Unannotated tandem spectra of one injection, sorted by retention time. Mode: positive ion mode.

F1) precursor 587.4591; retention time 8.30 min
# ProductMz  Abund
109.0972  7
182.1550  8
210.0857  9
241.1958  6
310.1573  7
313.2094  5
327.1997  7
333.2373  6
333.2843  7
361.2776  7
365.3485  6
398.2475  5
461.2704  7
494.7957  6
504.7671  4
521.7299  5
524.7550  8
525.3400  8
552.7352  7
555.3802  8
556.3909  5
557.3716  7
569.3176  6
580.3945  4
584.9192  9
585.4337  12
587.4592  100

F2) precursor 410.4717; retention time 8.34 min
# ProductMz  Abund
177.1680  4
189.0245  7
203.1828  3
214.2400  4
228.2746  4
229.2760  6
240.2334  4
243.3078  5
256.3032  5
301.1408  1
386.7257  4
410.4696  100

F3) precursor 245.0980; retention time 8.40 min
# ProductMz  Abund
124.0858  25
184.8849  100

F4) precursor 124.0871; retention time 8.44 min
# ProductMz  Abund
83.0551  2
124.0874  100

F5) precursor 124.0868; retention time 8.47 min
# ProductMz  Abund
123.0923  27
124.0387  7
124.0645  11
124.0883  100
124.1164  8

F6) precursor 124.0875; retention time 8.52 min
# ProductMz  Abund
78.0333  4
124.0871  100

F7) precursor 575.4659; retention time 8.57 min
# ProductMz  Abund
177.1088  13
233.0626  15
291.1935  5
300.9026  20
312.2993  11
329.1962  12
332.1191  18
342.8585  15
385.3687  8
480.7850  13
510.7974  12
512.7631  8
529.3490  18
558.7570  10
572.3212  5
573.3310  9
573.3997  36
573.4706  17
575.4620  100

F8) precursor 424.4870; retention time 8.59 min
# ProductMz  Abund
157.1265  17
191.1831  16
214.2540  12
227.1991  16
239.2295  10
242.8517  5
256.2802  11
262.8621  11
280.1491  9
342.8327  23
360.8483  31
367.1983  12
424.4877  100

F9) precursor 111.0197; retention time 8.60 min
# ProductMz  Abund
110.0159  28
110.0678  41
110.0815  38
111.0922  100

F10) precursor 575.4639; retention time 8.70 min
# ProductMz  Abund
133.0848  9
170.9918  10
247.2455  11
260.1597  9
280.2527  8
280.2961  14
309.2837  13
318.1670  7
359.2002  9
401.8273  9
419.2186  9
540.7197  7
552.3204  9
559.5359  10
560.4449  10
572.4115  9
572.5184  7
572.8409  17
573.3885  8
573.4875  8
573.5499  3
575.4624  100

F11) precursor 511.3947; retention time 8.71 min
# ProductMz  Abund
95.0825  16
151.1113  21
318.8653  14
333.9887  11
348.9057  16
365.7866  15
372.1738  8
389.1665  12
395.8789  9
398.8467  7
420.7945  4
440.8184  8
468.7802  18
491.4441  6
492.4899  13
508.1498  9
508.4503  8
511.3994  100

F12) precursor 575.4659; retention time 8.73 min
# ProductMz  Abund
121.0998  16
147.1415  14
179.1826  15
192.9918  17
262.2516  18
265.0672  13
266.9993  8
282.7725  18
291.1180  9
299.2607  21
307.2144  11
310.3153  13
327.2478  6
343.0936  15
384.8261  19
421.2399  9
503.3847  17
537.5088  26
560.8140  22
564.7067  7
569.9568  5
572.4164  13
572.4844  17
573.3976  36
573.4918  27
575.4638  100

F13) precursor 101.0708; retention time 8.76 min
# ProductMz  Abund
98.0069  26
101.0701  100

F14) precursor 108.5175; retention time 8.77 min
# ProductMz  Abund
107.9685  100
108.0527  10

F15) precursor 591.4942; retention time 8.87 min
# ProductMz  Abund
123.0538  13
177.0952  12
245.1739  10
268.1567  18
307.2205  18
310.2985  21
334.3102  8
359.1920  8
362.8238  12
393.2087  8
443.8099  9
449.0061  13
476.7657  10
498.8008  12
500.7928  10
542.3692  4
544.9843  13
546.7950  9
568.8969  9
587.5331  8
587.8589  10
588.4073  10
588.5457  37
589.3867  10
589.4234  59
589.8948  2
591.4880  100

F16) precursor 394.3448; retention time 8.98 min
# ProductMz  Abund
145.1066  22
158.9634  18
228.0473  15
230.7373  6
322.2463  11
394.3398  100

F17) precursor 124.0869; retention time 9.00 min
# ProductMz  Abund
83.0582  1
124.0862  100

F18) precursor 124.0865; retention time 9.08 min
# ProductMz  Abund
123.0905  16
123.9646  2
124.0372  2
124.0873  100

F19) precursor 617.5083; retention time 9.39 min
# ProductMz  Abund
166.0884  9
190.9683  12
239.9010  13
266.8745  19
297.1511  13
301.1638  15
304.1938  10
313.2825  9
325.1573  18
331.2234  16
345.8289  13
359.2054  18
361.2596  9
365.2802  24
366.9146  16
526.7367  10
552.9503  10
553.3137  11
568.7473  9
614.3459  7
614.5141  10
614.5527  9
615.3894  24
615.4893  15
615.5787  29
615.7465  19
615.9128  22
617.5107  100

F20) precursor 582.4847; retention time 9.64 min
# ProductMz  Abund
95.0887  3
112.0720  5
121.1025  4
142.0828  4
158.0924  4
161.1342  3
164.9225  3
198.1429  4
260.2345  5
278.2441  3
282.0694  3
286.2522  2
318.9551  3
334.2697  10
335.2744  5
352.2784  3
364.2848  5
365.2878  3
379.1861  4
381.1846  3
393.1717  3
400.8350  3
403.2639  5
447.1256  2
474.8120  2
535.5383  3
580.4133  3
582.4888  100

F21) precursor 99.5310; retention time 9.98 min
# ProductMz  Abund
79.0184  28
82.0146  1
83.9953  2
88.0235  100
89.0017  1
90.0047  2
91.0239  1
96.0097  2
97.0086  6
97.0285  47
98.0252  1

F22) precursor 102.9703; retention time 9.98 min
# ProductMz  Abund
79.0183  6
81.0150  1
81.0317  1
84.9596  100
88.0233  24
89.0257  2
90.0194  3
91.0301  2
97.0292  13
98.0321  2
99.0242  2
100.0301  2
101.0247  2
102.9706  24

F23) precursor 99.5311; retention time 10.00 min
# ProductMz  Abund
74.9745  2
78.9945  2
79.0180  36
80.9984  2
81.0149  2
82.0134  2
87.0059  10
87.9562  2
88.0229  100
90.9476  1
91.0284  3
94.9627  2
96.8793  1
97.0284  50
98.0104  2
98.0305  2

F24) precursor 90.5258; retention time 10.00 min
# ProductMz  Abund
77.0171  6
79.0187  35
80.0195  6
88.0235  100
88.0816  5

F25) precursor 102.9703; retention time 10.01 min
# ProductMz  Abund
79.0177  22
84.9594  100
84.9814  6
85.0341  1
85.9641  2
88.0245  32
90.0223  4
91.0281  3
97.0295  29
100.0330  3
102.9695  29

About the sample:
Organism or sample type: Homo sapiens
Acquired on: maXis
Study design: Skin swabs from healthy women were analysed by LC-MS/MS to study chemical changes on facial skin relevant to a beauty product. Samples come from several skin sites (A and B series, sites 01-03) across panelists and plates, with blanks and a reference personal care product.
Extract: ethanol-water 1:1
Material: facial skin swab
Clinical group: healthy
Method: C18 reverse phase, ESI positive, maXis
Dataset: Shiseido skin samples
Accession: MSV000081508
